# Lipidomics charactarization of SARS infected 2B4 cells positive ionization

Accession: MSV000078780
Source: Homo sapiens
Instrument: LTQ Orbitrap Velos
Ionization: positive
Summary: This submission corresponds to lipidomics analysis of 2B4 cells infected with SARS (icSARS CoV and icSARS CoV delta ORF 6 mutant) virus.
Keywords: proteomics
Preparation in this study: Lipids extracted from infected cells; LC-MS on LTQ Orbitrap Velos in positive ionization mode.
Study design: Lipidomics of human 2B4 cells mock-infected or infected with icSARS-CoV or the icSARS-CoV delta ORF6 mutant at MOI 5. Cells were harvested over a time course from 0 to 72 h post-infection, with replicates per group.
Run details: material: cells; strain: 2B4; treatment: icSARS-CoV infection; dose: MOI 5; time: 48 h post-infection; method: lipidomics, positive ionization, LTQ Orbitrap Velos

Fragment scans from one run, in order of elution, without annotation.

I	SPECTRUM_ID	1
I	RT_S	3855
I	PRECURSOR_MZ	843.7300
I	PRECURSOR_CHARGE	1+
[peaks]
843.7225/142,
826.7379/999,
825.6962/266,
808.6823/52,
626.5562/198,
625.5421/77,
598.5364/303,
597.5183/100,
576.5626/65,
572.5663/57,
570.4757/154,
569.4995/74,
522.4806/347,
521.4839/240,
505.2329/190,
496.4584/259,
495.4581/181,
459.2702/96,
393.2670/49,
392.2935/55,
313.2424/53,
184.0222/366

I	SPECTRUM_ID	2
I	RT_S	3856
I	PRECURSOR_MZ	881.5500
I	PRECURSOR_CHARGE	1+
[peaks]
511.2602/32,
455.1965/50,
286.9902/110,
283.0191/157,
185.0768/71,
184.0733/999

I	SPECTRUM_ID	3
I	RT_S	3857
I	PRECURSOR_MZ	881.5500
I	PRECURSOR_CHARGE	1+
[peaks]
864.5409/981,
863.1400/76,
822.7561/339,
821.6777/332,
796.7546/40,
794.6168/41,
769.5453/41,
713.5293/41,
622.6285/39,
621.5436/356,
599.5300/73,
581.5030/48,
580.5941/67,
579.6916/50,
536.5373/185,
535.6091/175,
507.5421/999,
455.2986/51,
287.0247/115,
283.0848/71,
184.0167/170

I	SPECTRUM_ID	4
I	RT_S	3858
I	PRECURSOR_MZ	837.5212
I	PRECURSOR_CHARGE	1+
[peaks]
820.3546/148,
778.6951/159,
777.7514/49,
652.5822/253,
651.6677/48,
577.6445/36,
565.5078/32,
463.4745/999,
445.4727/552,
339.9679/110,
184.0206/33

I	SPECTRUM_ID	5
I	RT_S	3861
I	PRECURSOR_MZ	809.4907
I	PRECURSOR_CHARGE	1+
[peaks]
792.5986/166,
791.8753/152,
790.7782/102,
750.6253/602,
749.5419/999,
685.7311/130,
684.8235/187,
626.6117/97,
625.5741/170,
564.5822/69,
550.6329/100,
549.4825/119,
538.5983/254,
537.5012/261,
536.4946/108,
535.6044/91,
523.5491/70,
509.4478/65,
435.4465/883,
417.4518/402,
340.0114/151,
184.0103/368

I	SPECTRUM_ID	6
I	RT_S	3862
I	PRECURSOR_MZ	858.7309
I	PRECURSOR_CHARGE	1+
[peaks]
841.7752/93,
840.8494/38,
799.6072/33,
771.5233/64,
717.8201/302,
696.7358/43,
673.6374/60,
601.5438/32,
599.6139/81,
594.5245/33,
577.5565/60,
561.5141/35,
282.9644/166,
184.8862/37,
184.0015/999

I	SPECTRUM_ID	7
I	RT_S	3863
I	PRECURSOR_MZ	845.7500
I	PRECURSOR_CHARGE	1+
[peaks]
828.7590/147,
827.7166/190,
731.6659/45,
719.6217/93,
660.7207/121,
585.6658/52,
576.5729/78,
575.6610/49,
574.5240/84,
573.6250/48,
546.5930/39,
507.3374/52,
505.3456/32,
459.3134/36,
185.1103/32,
184.0195/999

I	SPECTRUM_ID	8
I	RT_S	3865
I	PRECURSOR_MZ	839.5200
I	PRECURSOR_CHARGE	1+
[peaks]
822.6266/268,
821.7521/83,
820.8632/51,
780.6858/229,
779.7601/130,
658.6651/63,
654.6473/380,
653.7619/54,
566.7200/89,
565.5695/85,
564.6813/58,
563.8304/34,
551.6459/48,
465.5064/999,
464.4843/446,
463.5074/799,
447.4584/424,
446.5056/277,
445.5256/547,
342.0756/83,
341.0564/31,
339.9323/81

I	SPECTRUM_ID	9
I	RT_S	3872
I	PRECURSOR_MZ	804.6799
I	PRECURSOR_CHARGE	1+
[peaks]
787.7304/84,
786.7753/338,
745.5740/106,
663.7134/32,
619.6934/120,
605.6024/567,
561.5834/37,
559.5031/32,
549.6251/79,
547.5827/94,
540.6193/88,
535.5863/63,
533.4989/137,
523.5916/66,
522.5981/364,
521.6947/117,
507.4830/47,
420.3793/37,
184.9620/52,
184.0274/999

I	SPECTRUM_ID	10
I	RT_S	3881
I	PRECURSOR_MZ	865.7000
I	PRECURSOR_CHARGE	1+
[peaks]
865.6954/777,
834.6763/35,
682.6434/43,
199.0856/70,
198.0838/454,
197.0805/999,
163.1479/40,
149.1320/43,
135.1167/33,
121.1011/30,
109.1012/49,
95.0858/34

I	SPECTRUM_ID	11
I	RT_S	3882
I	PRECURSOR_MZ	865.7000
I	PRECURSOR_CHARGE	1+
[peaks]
865.7123/999,
848.5724/188,
847.6894/575,
834.7609/266,
833.6909/730,
809.6959/108,
806.6820/665,
783.6435/378,
769.6922/112,
755.6546/129,
715.6311/145,
681.7554/166,
680.6960/135,
669.6454/252,
668.7102/140,
667.6898/120,
655.6125/115,
509.2596/150,
491.4966/104,
473.5377/110,
198.0334/331,
197.0299/778

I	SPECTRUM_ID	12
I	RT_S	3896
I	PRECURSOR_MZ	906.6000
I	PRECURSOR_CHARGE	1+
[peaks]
889.8286/406,
888.7877/86,
848.3712/61,
847.6744/999,
821.6206/115,
819.4111/47,
770.6097/71,
723.8408/56,
650.4897/45,
649.6498/119,
647.5980/89,
646.6038/201,
635.7170/72,
621.4986/65,
607.6379/113,
605.5975/154,
577.7082/61,
563.6198/44,
561.5805/969,
311.1952/66,
283.2244/76,
184.0067/144

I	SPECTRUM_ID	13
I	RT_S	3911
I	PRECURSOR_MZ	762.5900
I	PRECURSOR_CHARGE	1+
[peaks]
621.7059/33,
577.5671/622,
186.0696/97,
185.0249/236,
184.0240/999

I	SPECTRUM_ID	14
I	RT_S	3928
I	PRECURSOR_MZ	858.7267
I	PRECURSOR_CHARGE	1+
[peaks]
841.8083/313,
823.8603/51,
717.7263/57,
673.5815/33,
603.5826/483,
601.6703/85,
599.6212/33,
589.5782/30,
587.5314/220,
575.5850/45,
573.5266/159,
561.5426/159,
559.5280/305,
549.5322/136,
339.2658/46,
282.9661/53,
184.0208/999

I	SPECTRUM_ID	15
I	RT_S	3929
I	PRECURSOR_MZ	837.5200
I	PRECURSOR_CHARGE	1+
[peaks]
820.6038/104,
819.7817/98,
819.0449/50,
778.6537/370,
777.6761/144,
652.5989/769,
651.5672/120,
583.5634/62,
577.5366/94,
566.6034/80,
565.5646/160,
564.5857/135,
563.5994/129,
555.4593/51,
551.5662/82,
549.5470/54,
538.5273/62,
537.5395/119,
463.4682/999,
445.4888/605,
340.0366/131,
184.0868/91

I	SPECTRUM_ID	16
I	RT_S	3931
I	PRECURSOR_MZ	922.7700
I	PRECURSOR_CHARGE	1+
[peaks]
905.8702/999,
904.6638/30,
887.8324/74,
863.8273/61,
651.5999/220,
650.6220/100,
649.5935/100,
648.6473/45,
625.6736/83,
624.6848/35,
623.5853/154,
622.6228/78,
621.5885/33,
577.5870/951,
576.5703/953,
575.5731/374,
573.5486/31,
313.2772/38,
312.3386/65,
311.3125/72,
293.2994/36

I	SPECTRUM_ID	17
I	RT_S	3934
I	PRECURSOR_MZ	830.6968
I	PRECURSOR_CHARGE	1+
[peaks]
813.6891/50,
812.7083/51,
772.6140/37,
771.5897/117,
689.6886/546,
668.7706/97,
645.5544/46,
577.4983/34,
573.5765/43,
566.3556/30,
549.6007/35,
184.0092/999

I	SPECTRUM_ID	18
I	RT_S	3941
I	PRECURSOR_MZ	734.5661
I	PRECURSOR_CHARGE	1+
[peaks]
734.5764/41,
719.4775/43,
717.6502/124,
716.5651/69,
701.6337/198,
463.3098/124,
184.0039/999

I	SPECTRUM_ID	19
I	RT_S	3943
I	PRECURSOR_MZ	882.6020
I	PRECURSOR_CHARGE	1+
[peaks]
865.7341/595,
864.3937/50,
847.8320/86,
823.7073/285,
822.7549/323,
795.5036/85,
637.6002/94,
625.6602/67,
623.6396/133,
622.5434/186,
609.6016/199,
607.6884/82,
597.5713/98,
595.5067/91,
563.5880/541,
561.5034/55,
549.5820/63,
537.5193/999,
535.5732/149,
311.2498/82,
287.0991/50,
184.0495/91

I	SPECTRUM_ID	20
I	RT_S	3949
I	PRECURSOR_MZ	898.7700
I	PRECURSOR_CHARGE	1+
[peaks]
882.5858/39,
881.8392/999,
881.0226/30,
863.8162/55,
653.6398/141,
652.6237/85,
627.5959/116,
626.6077/92,
625.5787/115,
624.5795/73,
599.5586/144,
598.5743/117,
597.5852/34,
577.5642/146,
576.5599/129,
575.5799/53,
551.5608/212,
550.5648/236,
549.5670/87,
314.2549/33,
313.2597/36

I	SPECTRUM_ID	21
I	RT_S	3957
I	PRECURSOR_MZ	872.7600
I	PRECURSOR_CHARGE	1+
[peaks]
855.7960/999,
837.7891/59,
627.5837/190,
626.5733/115,
603.5778/156,
601.5421/222,
599.5231/180,
598.5372/142,
597.6118/33,
575.5390/155,
573.5236/295,
551.5289/205,
550.5204/211,
549.5275/114,
525.5112/138,
524.5156/170,
523.5009/63,
314.2146/33

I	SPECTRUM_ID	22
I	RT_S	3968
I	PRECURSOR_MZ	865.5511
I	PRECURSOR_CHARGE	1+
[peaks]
848.3982/109,
806.7697/60,
491.5194/999,
473.5237/652,
339.9822/107

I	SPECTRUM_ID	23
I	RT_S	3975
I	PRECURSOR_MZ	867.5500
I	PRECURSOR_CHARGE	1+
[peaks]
850.5046/198,
849.5644/163,
808.6970/182,
807.8008/112,
782.5939/369,
585.5214/46,
493.5482/999,
492.5502/532,
491.5287/689,
474.5208/292,
473.5209/451,
377.4142/32,
341.9711/85,
340.9919/67,
339.9844/117

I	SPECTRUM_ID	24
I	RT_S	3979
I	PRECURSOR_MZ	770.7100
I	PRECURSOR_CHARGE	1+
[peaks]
711.6568/43,
629.6182/76,
553.5578/182,
552.5557/121,
551.5610/32,
526.1253/37,
525.5175/999,
524.5343/848,
523.5410/220,
498.0953/31,
497.4720/559,
496.4907/568,
495.4825/181,
184.0290/85

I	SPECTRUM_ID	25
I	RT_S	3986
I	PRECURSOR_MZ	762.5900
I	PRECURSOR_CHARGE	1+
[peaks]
744.8267/35,
577.5706/579,
378.3051/32,
186.0327/88,
185.0313/224,
184.0386/999

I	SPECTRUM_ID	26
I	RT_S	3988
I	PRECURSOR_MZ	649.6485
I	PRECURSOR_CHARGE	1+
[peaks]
632.5988/249,
631.6677/454,
630.8395/169,
593.5300/161,
393.4047/999,
375.4115/902,
339.3175/152,
337.3401/496,
297.2883/512,
295.3585/108,
281.2990/213,
267.3065/274,
253.1842/359,
239.2313/526,
225.1904/298,
211.1963/356,
197.1430/322,
184.0644/173,
183.1304/430,
169.1407/341,
155.1434/281,
141.0479/206

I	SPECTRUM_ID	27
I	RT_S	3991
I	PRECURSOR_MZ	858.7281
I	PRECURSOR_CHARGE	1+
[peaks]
841.6755/309,
839.8378/40,
773.6959/42,
771.5800/60,
717.7549/63,
673.5469/56,
603.5969/75,
601.6599/48,
599.5370/102,
589.6277/42,
587.5994/44,
585.4985/71,
577.5410/158,
575.5598/41,
573.5039/50,
563.5059/50,
561.5624/44,
559.5491/39,
549.5727/63,
537.5103/213,
282.9585/163,
184.0064/999

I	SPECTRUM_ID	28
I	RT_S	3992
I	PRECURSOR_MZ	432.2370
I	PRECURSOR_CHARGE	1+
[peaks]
415.2254/999,
414.2274/212,
413.3545/61,
404.4857/32,
344.0047/41,
322.9508/99,
322.0670/43,
320.8988/212

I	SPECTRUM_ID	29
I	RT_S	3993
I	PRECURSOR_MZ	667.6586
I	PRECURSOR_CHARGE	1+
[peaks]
659.1763/454,
650.4561/206,
649.6385/999,
631.5550/148,
611.5505/283,
610.5354/72,
609.3041/65,
586.0165/62,
544.5673/321,
543.4937/776,
531.2963/86,
385.7054/76,
384.4424/65,
358.9327/80,
327.2851/70,
312.2873/146,
311.2954/325,
310.3498/138,
309.2953/144,
284.2873/109,
283.2668/169,
221.1933/76

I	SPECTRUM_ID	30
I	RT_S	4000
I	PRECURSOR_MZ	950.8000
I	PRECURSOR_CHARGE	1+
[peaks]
933.8630/617,
915.8626/56,
651.5783/286,
650.5900/220,
649.5948/69,
606.3384/38,
605.5845/951,
604.6124/999,
603.5844/354,
340.2722/31,
339.2924/34,
312.2115/41,
311.2209/42

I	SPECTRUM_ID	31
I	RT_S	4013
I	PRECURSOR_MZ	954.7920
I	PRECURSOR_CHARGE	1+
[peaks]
937.8481/298,
936.7272/30,
698.6116/35,
697.5584/383,
673.5610/42,
672.5788/999,
671.5690/493,
650.5477/73,
626.5670/609,
625.6041/333,
609.5848/539,
604.7023/73,
603.6077/42,
351.2560/69

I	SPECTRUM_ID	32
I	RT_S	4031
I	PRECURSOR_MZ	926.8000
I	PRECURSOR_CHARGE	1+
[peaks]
909.8358/999,
891.8322/49,
653.5970/176,
652.5876/129,
651.5732/31,
627.5486/222,
626.5750/173,
625.5883/50,
605.5698/138,
604.5720/145,
603.5741/44,
579.5579/175,
578.5598/178,
577.5524/68,
314.2339/32

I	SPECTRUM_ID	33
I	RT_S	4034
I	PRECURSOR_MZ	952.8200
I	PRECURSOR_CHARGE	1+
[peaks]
935.8703/999,
917.8669/52,
653.5983/397,
652.6158/296,
651.6057/80,
605.5993/202,
604.6075/217,
603.5895/67

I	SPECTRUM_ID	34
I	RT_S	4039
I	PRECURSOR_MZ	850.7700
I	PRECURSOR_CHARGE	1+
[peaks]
833.7982/195,
832.8056/169,
605.5668/272,
604.5897/366,
603.5912/115,
579.5577/151,
578.5574/213,
577.5568/228,
576.5518/178,
575.5305/60,
551.5198/629,
550.5347/999,
549.5527/413

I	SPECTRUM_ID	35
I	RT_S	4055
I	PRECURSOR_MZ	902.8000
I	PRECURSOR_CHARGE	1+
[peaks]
885.8494/999,
867.8628/116,
647.6475/32,
629.5713/44,
605.5844/325,
604.5930/299,
603.5767/972,
602.5651/761,
601.5792/223,
579.5646/45,
578.6296/38,
577.6105/44

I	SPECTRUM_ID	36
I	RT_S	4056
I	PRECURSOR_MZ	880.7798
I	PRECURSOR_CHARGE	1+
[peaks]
863.8127/343,
821.7252/65,
626.5846/319,
625.5786/465,
624.5687/106,
623.5721/273,
621.5631/51,
609.5818/81,
604.6452/31,
603.6473/45,
600.5673/86,
599.5675/166,
598.5572/669,
597.5504/999,
576.6352/71,
575.5479/89,
535.5619/661,
311.2360/31

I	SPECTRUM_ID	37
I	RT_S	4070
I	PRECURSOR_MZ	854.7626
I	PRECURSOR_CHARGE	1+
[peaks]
838.7970/554,
796.7082/49,
795.7795/40,
626.5680/86,
610.5631/157,
609.5602/50,
601.5572/107,
600.5337/418,
599.5526/318,
598.5300/810,
597.5372/362,
596.5319/54,
576.6011/49,
574.5022/72,
573.5235/153,
572.4979/434,
571.5231/232,
570.5109/41,
550.5258/40,
510.5294/999,
509.5234/674,
311.1866/53

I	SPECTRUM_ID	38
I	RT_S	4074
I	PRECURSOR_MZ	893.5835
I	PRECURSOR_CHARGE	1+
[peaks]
876.6055/71,
875.8741/43,
637.5950/30,
636.6516/47,
625.5880/50,
611.6056/98,
519.5645/999,
501.5719/741,
339.9847/106

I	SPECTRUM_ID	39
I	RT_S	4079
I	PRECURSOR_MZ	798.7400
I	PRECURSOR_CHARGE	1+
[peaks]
553.5704/668,
552.5996/542,
551.5916/156,
525.5549/999,
524.5554/930,
523.5793/279,
497.5185/38,
496.5282/40

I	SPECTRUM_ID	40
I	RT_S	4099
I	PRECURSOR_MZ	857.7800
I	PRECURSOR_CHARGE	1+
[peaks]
840.8178/999,
839.8712/105,
612.6012/224,
611.5946/88,
601.5836/113,
600.5636/65,
599.5613/32,
598.5656/82,
597.5487/41,
551.5613/32,
536.5912/43,
510.5468/477,
509.5657/297,
184.0320/43

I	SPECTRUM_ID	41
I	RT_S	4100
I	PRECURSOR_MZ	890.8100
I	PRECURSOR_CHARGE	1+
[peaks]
873.8856/594,
873.0134/44,
855.8974/56,
619.6172/126,
618.6209/91,
617.6271/135,
616.6083/78,
605.6202/507,
604.5970/431,
603.6219/175,
602.6379/52,
593.6014/85,
592.5976/81,
591.5890/999,
590.6021/904,
589.5936/257,
579.5887/36,
578.6533/31,
577.5849/126,
576.5681/88,
575.5928/37

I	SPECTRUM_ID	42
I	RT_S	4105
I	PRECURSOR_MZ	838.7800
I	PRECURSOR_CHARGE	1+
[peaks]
821.8275/180,
653.6120/105,
593.5966/191,
592.5945/155,
591.6026/41,
579.5884/400,
578.5852/317,
577.5743/89,
567.6023/63,
566.5659/84,
565.5607/999,
564.5721/870,
563.5781/260,
553.5632/323,
552.5717/341,
551.5566/261,
550.5601/142,
539.5480/428,
538.5551/450,
537.5540/198,
525.5282/62,
524.5378/66

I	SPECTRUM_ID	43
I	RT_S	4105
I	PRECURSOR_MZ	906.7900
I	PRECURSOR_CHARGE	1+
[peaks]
735.6232/180,
657.0407/193,
650.5259/606,
622.4651/205,
552.4917/184,
551.5193/202,
549.4945/201,
512.9379/184,
449.9098/184,
419.1252/186,
415.8389/170,
402.2896/169,
310.1205/171,
303.0380/200,
277.7682/170,
249.1649/180,
200.1105/171,
184.0732/999,
132.8232/179,
129.9841/176,
124.9925/193,
93.9436/154

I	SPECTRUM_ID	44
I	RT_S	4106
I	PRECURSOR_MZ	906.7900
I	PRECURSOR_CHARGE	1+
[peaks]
889.8232/186,
847.5757/69,
678.5969/61,
652.6274/71,
650.5546/637,
649.5411/999,
646.5742/49,
628.6062/55,
626.5309/40,
625.5589/42,
624.5787/191,
623.5555/251,
622.6109/110,
621.5703/107,
607.6411/114,
606.6475/132,
605.6332/164,
604.5985/51,
600.5522/163,
599.5593/59,
574.5203/167,
573.5502/92

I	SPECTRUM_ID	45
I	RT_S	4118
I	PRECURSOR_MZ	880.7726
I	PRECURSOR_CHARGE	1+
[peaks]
863.8212/95,
821.6953/30,
625.5474/80,
623.5488/999,
607.5920/48,
606.5662/35,
605.6344/35,
599.5692/173,
595.5340/103,
581.5792/57,
580.5511/100,
579.5825/94,
240.2413/51

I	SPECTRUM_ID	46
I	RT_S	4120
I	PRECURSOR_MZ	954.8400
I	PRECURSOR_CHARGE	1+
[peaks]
937.8971/999,
919.9183/43,
681.6405/40,
655.6211/164,
654.6276/127,
653.6091/183,
652.6245/122,
651.6109/36,
633.6981/32,
632.6396/34,
627.5716/40,
626.5729/34,
607.6148/175,
606.6103/196,
605.6620/66

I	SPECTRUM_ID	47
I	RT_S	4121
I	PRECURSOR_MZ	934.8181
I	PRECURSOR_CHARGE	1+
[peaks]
917.9321/999,
916.8929/87,
692.7338/79,
677.6586/101,
675.6825/172,
674.6691/391,
653.7180/55,
652.7651/386,
651.6941/653,
650.6155/329,
649.6921/273,
635.6876/249,
630.6226/144,
629.3234/55,
626.7832/213,
625.6356/78,
624.6876/112,
602.4362/60,
589.5706/759,
587.6429/98,
287.0291/156,
283.1025/82

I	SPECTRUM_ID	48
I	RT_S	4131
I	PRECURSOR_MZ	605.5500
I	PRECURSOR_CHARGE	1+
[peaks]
605.5448/549,
266.2555/160,
265.2522/233,
247.2418/140,
163.1479/93,
151.1479/95,
149.1322/244,
137.1323/119,
136.1199/162,
135.1167/497,
123.1166/278,
122.1044/150,
121.1011/528,
111.1167/234,
110.1044/131,
109.1010/651,
107.0854/174,
98.1044/106,
97.1011/522,
96.0888/160,
95.0855/999,
93.0699/161

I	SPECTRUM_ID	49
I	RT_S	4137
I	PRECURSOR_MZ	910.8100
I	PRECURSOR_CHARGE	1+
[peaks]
829.3061/45,
726.2041/52,
650.5207/101,
628.5328/155,
626.5238/64,
606.5549/59,
605.5320/59,
580.5364/62,
506.3500/45,
471.1873/51,
342.3045/76,
341.3037/105,
314.2556/133,
313.2522/280,
284.0230/110,
283.0185/999,
265.8146/45,
265.0078/85,
199.1480/52,
184.0736/151,
100.1209/48,
95.0854/58

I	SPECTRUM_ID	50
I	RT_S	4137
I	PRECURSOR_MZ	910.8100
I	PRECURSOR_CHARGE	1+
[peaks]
893.8684/175,
892.8752/159,
654.6194/195,
653.6072/94,
651.5928/46,
650.5847/999,
649.7192/152,
628.5781/368,
627.5735/260,
626.5685/377,
625.6907/178,
606.6292/65,
580.6957/180,
579.5388/127,
565.5387/67,
564.5923/93,
563.6013/36,
369.3398/57,
314.2480/70,
313.3001/106,
283.0285/166

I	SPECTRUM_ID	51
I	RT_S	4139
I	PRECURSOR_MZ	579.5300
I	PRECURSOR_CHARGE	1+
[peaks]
505.5023/133,
504.5271/142,
323.2597/104,
322.2511/248,
321.2631/149,
314.2560/167,
313.2481/113,
267.2293/421,
266.2110/999,
265.2069/809,
249.2319/96,
248.2136/264,
247.1960/231,
241.1692/141,
240.1947/515,
239.1871/655,
165.1059/92,
151.0880/110,
149.0569/98,
137.0602/117,
135.0389/101,
123.0608/78

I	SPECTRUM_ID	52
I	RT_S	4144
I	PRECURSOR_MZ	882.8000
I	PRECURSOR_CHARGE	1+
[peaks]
628.6057/31,
627.5858/63,
626.5836/269,
625.5991/485,
603.6123/49,
600.5702/534,
599.5990/999,
598.6212/35,
597.5751/64,
578.6182/58,
577.5972/101

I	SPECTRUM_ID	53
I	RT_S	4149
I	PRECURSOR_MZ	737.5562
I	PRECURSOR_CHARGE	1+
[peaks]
720.5283/226,
719.6545/595,
691.6906/94,
681.5900/97,
663.5063/99,
639.6816/96,
625.5887/89,
613.7921/141,
608.0384/92,
601.5998/247,
596.6087/166,
591.6055/99,
484.2941/93,
475.3527/290,
473.3785/102,
455.2531/123,
399.2814/110,
339.2857/151,
303.2647/141,
263.3004/999,
185.1981/86,
184.0977/317

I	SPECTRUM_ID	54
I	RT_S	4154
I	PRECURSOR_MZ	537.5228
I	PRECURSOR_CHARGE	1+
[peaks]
521.0146/196,
520.0518/936,
518.8240/117,
504.1471/252,
309.3820/79,
299.3607/87,
297.2609/329,
282.1006/123,
281.2118/999,
263.2623/279,
257.2285/62,
253.2775/59,
239.1709/222,
225.1895/484,
183.1179/138,
169.1430/228,
155.0916/264,
141.0689/175,
127.0717/143,
123.0477/78,
113.0946/95,
99.0677/80

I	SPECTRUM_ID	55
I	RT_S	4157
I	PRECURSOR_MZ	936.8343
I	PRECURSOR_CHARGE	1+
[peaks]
919.9877/999,
919.1213/142,
901.8881/55,
877.3906/33,
694.6918/46,
680.6465/56,
677.5872/31,
676.5841/353,
675.5595/64,
663.6915/39,
655.6869/34,
654.6597/118,
653.6249/121,
652.5782/170,
651.6973/135,
650.6611/40,
637.6249/147,
606.6606/60,
605.7061/65,
589.5630/329,
587.7731/41,
283.0650/108

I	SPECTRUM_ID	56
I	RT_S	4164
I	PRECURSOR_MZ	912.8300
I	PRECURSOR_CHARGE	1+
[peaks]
895.9617/533,
894.8596/734,
814.8275/75,
800.8382/90,
656.7685/196,
655.8948/97,
652.6545/581,
651.6738/113,
650.7094/58,
631.7108/95,
630.6927/315,
629.7244/79,
628.6373/999,
627.7789/474,
606.6017/140,
605.6502/58,
572.6656/88,
565.6171/94,
564.8111/134,
563.6527/59,
554.6326/82,
283.1164/179

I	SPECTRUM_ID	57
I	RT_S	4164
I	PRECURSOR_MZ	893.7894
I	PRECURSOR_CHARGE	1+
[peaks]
876.8718/43,
875.8530/96,
653.6153/170,
651.5778/236,
637.6185/82,
620.5925/33,
619.6112/39,
611.5822/473,
594.6096/63,
593.5971/86,
592.5916/37,
580.5768/36,
579.5580/45,
577.5657/34,
563.5995/999,
369.3063/41,
313.2283/148,
295.2215/31

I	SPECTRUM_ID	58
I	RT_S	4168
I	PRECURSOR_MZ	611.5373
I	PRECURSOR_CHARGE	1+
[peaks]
593.5703/145,
371.3220/373,
369.2718/774,
357.0388/91,
356.0814/357,
355.0854/250,
351.2661/102,
313.2379/240,
311.2361/90,
307.3687/104,
297.2552/91,
295.2374/999,
281.2394/666,
269.2144/130,
263.2636/205,
225.2587/334,
213.1347/146,
199.1429/101,
185.1767/88,
169.0945/135,
155.0877/132,
141.1136/93

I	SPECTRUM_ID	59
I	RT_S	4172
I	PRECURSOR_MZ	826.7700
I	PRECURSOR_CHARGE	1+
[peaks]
581.5751/100,
580.5682/80,
554.1942/46,
553.5211/999,
552.5675/918,
551.5612/261,
525.5304/94,
524.5285/101,
523.5102/33

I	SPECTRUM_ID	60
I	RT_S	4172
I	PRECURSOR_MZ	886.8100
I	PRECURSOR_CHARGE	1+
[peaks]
869.8519/999,
868.9016/86,
631.5970/32,
630.6306/42,
629.6954/51,
627.5546/87,
626.5674/57,
613.5599/108,
612.6642/86,
604.5506/44,
602.5623/47,
601.5934/30,
587.5560/31,
565.6199/40,
564.6399/54,
539.5693/209,
538.5639/282,
537.5708/101,
283.0242/58

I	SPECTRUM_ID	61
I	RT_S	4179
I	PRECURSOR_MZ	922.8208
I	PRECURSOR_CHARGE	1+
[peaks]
905.7725/672,
904.5644/223,
663.7427/79,
654.6717/133,
652.6721/82,
651.7384/170,
649.5576/137,
640.5688/999,
639.6599/450,
638.6195/120,
637.6604/172,
626.5603/347,
625.6621/301,
623.4971/84,
618.6997/154,
614.6367/81,
603.7114/96,
594.0662/100,
577.5670/901,
548.6795/289,
547.9712/108,
530.7338/230

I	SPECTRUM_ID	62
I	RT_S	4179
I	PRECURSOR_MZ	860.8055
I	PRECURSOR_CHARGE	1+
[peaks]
578.5251/48,
284.0198/56,
283.0186/356,
236.0302/61,
186.0770/57,
185.0769/169,
184.0730/999,
95.0857/35

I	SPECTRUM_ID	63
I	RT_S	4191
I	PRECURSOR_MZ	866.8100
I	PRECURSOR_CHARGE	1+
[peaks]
849.8610/226,
621.6578/31,
607.6208/116,
606.6372/80,
593.5980/999,
592.6022/793,
591.6234/224,
581.6287/170,
580.5798/155,
579.5926/681,
578.5923/591,
577.6075/164,
567.5697/640,
566.5854/638,
565.5743/455,
564.5806/289,
563.5829/77,
553.5685/180,
552.5784/193,
551.5867/79
